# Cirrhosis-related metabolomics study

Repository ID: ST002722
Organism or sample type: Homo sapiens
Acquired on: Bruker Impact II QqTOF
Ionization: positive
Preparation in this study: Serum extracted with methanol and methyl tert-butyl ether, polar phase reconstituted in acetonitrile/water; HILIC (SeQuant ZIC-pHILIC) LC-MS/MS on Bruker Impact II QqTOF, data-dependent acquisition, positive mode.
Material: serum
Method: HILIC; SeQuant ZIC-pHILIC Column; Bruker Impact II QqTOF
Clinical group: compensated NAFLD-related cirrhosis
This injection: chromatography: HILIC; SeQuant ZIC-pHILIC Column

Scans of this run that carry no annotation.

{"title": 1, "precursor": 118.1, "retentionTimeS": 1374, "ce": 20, "productMz": [118.1], "I": [100]}

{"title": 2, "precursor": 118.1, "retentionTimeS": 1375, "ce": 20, "productMz": [118.1], "I": [100]}

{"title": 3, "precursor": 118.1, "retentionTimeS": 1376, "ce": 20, "productMz": [118.1], "I": [100]}

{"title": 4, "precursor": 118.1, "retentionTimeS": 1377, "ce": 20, "productMz": [118.1], "I": [100]}

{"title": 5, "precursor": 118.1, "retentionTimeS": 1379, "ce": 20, "productMz": [118.1], "I": [100]}

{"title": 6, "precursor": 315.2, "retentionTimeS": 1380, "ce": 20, "productMz": [315.2], "I": [100]}

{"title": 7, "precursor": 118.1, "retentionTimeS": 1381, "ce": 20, "productMz": [118.1], "I": [100]}

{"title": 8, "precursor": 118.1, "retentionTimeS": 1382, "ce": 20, "productMz": [118.1], "I": [100]}

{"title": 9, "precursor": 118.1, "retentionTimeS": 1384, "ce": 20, "productMz": [118.1], "I": [100]}

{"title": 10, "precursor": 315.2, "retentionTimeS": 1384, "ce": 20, "productMz": [315.2], "I": [100]}

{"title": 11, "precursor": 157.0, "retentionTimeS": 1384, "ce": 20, "productMz": [99.0], "I": [100]}

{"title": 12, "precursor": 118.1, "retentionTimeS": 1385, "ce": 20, "productMz": [118.1], "I": [100]}

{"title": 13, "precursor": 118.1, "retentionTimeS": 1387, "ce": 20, "productMz": [118.1], "I": [100]}

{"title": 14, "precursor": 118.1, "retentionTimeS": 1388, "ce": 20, "productMz": [118.1], "I": [100]}

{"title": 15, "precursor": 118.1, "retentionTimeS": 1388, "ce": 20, "productMz": [118.1], "I": [100]}

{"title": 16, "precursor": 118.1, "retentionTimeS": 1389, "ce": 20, "productMz": [118.1], "I": [100]}

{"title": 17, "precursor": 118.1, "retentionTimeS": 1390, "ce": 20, "productMz": [118.1], "I": [100]}

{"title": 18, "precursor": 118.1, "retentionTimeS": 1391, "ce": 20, "productMz": [72.1, 118.1], "I": [55, 100]}

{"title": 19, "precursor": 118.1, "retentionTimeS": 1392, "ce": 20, "productMz": [118.1], "I": [100]}

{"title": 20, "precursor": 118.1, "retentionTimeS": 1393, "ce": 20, "productMz": [118.1], "I": [100]}

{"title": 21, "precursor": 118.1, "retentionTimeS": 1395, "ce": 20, "productMz": [118.1], "I": [100]}

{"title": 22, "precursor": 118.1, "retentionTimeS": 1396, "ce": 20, "productMz": [118.1], "I": [100]}

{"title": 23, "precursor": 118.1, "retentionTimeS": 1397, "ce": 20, "productMz": [118.1], "I": [100]}

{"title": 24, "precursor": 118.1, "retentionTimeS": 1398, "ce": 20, "productMz": [118.1], "I": [100]}

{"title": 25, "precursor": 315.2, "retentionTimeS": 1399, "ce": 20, "productMz": [315.2], "I": [100]}

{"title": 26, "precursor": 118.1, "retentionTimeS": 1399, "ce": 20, "productMz": [118.1], "I": [100]}

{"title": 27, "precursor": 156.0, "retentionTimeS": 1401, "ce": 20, "productMz": [99.0], "I": [100]}

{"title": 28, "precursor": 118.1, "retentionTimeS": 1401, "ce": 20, "productMz": [118.1], "I": [100]}

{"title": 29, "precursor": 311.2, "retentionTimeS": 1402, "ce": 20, "productMz": [311.2], "I": [100]}

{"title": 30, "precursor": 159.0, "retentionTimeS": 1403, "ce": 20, "productMz": [99.0], "I": [100]}

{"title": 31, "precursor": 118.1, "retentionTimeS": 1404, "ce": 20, "productMz": [118.1], "I": [100]}

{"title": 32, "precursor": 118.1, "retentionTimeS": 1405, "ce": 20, "productMz": [118.1], "I": [100]}

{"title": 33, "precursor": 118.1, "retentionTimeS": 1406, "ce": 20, "productMz": [118.1], "I": [100]}

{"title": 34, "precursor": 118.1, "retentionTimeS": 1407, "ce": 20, "productMz": [118.1], "I": [100]}

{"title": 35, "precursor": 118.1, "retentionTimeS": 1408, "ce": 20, "productMz": [118.1], "I": [100]}

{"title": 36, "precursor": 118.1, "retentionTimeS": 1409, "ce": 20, "productMz": [118.1], "I": [100]}

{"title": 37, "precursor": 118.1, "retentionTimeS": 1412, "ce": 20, "productMz": [118.1], "I": [100]}

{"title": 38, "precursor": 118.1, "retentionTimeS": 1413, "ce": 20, "productMz": [118.1], "I": [100]}

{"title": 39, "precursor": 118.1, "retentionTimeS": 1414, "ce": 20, "productMz": [118.1], "I": [100]}

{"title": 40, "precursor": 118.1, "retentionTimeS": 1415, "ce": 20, "productMz": [118.1], "I": [100]}

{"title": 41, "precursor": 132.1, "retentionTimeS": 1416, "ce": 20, "productMz": [86.1], "I": [100]}

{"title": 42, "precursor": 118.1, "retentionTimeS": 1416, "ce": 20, "productMz": [118.1], "I": [100]}

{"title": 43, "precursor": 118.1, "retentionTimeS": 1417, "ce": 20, "productMz": [118.1], "I": [100]}

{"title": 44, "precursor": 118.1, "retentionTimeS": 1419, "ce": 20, "productMz": [118.1], "I": [100]}

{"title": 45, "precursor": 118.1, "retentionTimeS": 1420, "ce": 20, "productMz": [118.1], "I": [100]}

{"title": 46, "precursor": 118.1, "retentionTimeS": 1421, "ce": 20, "productMz": [118.1], "I": [100]}

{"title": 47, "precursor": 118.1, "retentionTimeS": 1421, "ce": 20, "productMz": [118.1], "I": [100]}

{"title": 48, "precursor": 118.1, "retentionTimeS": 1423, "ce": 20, "productMz": [118.1], "I": [100]}

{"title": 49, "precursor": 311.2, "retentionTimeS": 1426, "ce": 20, "productMz": [311.2], "I": [100]}

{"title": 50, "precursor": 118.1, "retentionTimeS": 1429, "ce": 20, "productMz": [118.1], "I": [100]}

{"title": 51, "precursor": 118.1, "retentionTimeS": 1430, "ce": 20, "productMz": [118.1], "I": [100]}

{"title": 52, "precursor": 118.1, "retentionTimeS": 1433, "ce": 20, "productMz": [118.1], "I": [100]}

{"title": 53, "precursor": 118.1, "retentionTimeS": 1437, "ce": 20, "productMz": [118.1], "I": [100]}

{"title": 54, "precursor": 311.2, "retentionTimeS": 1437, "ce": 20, "productMz": [311.2], "I": [100]}

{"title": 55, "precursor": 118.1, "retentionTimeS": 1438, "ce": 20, "productMz": [118.1], "I": [100]}

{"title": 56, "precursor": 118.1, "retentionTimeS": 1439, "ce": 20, "productMz": [118.1], "I": [100]}

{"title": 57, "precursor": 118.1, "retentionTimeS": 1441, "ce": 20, "productMz": [118.1], "I": [100]}

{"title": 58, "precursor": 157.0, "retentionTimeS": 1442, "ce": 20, "productMz": [99.0], "I": [100]}

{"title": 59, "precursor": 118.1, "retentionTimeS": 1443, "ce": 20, "productMz": [118.1], "I": [100]}

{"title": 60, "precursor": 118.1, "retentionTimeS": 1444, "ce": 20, "productMz": [118.1], "I": [100]}

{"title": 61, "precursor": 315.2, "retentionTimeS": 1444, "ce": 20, "productMz": [315.2], "I": [100]}

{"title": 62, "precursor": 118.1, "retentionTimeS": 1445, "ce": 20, "productMz": [118.1], "I": [100]}

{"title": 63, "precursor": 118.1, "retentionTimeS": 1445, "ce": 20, "productMz": [118.1], "I": [100]}

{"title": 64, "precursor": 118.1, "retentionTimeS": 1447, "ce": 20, "productMz": [118.1], "I": [100]}

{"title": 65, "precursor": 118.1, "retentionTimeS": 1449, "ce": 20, "productMz": [118.1], "I": [100]}

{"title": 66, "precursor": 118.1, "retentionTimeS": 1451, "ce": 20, "productMz": [118.1], "I": [100]}

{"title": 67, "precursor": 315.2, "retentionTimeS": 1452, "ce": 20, "productMz": [315.2], "I": [100]}

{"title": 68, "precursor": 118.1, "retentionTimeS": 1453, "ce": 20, "productMz": [118.1], "I": [100]}

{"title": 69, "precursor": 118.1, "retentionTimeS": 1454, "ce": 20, "productMz": [118.1], "I": [100]}

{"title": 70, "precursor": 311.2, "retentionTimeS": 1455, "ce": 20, "productMz": [311.2], "I": [100]}

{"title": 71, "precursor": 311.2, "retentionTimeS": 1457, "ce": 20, "productMz": [311.2], "I": [100]}

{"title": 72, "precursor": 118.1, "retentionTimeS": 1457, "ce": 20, "productMz": [118.1], "I": [100]}

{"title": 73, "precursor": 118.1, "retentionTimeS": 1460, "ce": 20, "productMz": [118.1], "I": [100]}

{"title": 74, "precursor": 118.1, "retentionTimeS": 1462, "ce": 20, "productMz": [118.1], "I": [100]}

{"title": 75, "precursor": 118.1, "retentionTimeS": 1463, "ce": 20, "productMz": [118.1], "I": [100]}

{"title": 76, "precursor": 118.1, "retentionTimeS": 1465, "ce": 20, "productMz": [118.1], "I": [100]}

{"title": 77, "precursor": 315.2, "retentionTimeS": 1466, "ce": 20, "productMz": [315.2], "I": [100]}

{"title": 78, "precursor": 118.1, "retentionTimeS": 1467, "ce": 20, "productMz": [118.1], "I": [100]}

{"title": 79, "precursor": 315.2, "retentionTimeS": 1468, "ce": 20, "productMz": [315.2], "I": [100]}

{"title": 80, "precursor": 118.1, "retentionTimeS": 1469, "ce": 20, "productMz": [118.1], "I": [100]}

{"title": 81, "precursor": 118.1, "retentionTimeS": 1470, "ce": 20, "productMz": [118.1], "I": [100]}

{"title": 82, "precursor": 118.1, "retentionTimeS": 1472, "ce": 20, "productMz": [118.1], "I": [100]}

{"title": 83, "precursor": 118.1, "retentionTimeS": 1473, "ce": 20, "productMz": [118.1], "I": [100]}

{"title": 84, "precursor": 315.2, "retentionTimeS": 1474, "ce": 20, "productMz": [315.2], "I": [100]}

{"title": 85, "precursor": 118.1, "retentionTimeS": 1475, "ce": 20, "productMz": [118.1], "I": [100]}

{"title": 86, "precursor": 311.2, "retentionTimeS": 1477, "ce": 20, "productMz": [311.2], "I": [100]}

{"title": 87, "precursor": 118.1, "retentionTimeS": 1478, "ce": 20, "productMz": [118.1], "I": [100]}

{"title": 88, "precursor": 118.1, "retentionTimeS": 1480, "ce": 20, "productMz": [118.1], "I": [100]}

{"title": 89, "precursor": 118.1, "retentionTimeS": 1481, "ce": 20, "productMz": [118.1], "I": [100]}

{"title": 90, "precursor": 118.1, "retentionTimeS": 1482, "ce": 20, "productMz": [118.1], "I": [100]}

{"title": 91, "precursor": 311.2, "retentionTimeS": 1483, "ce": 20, "productMz": [311.2], "I": [100]}
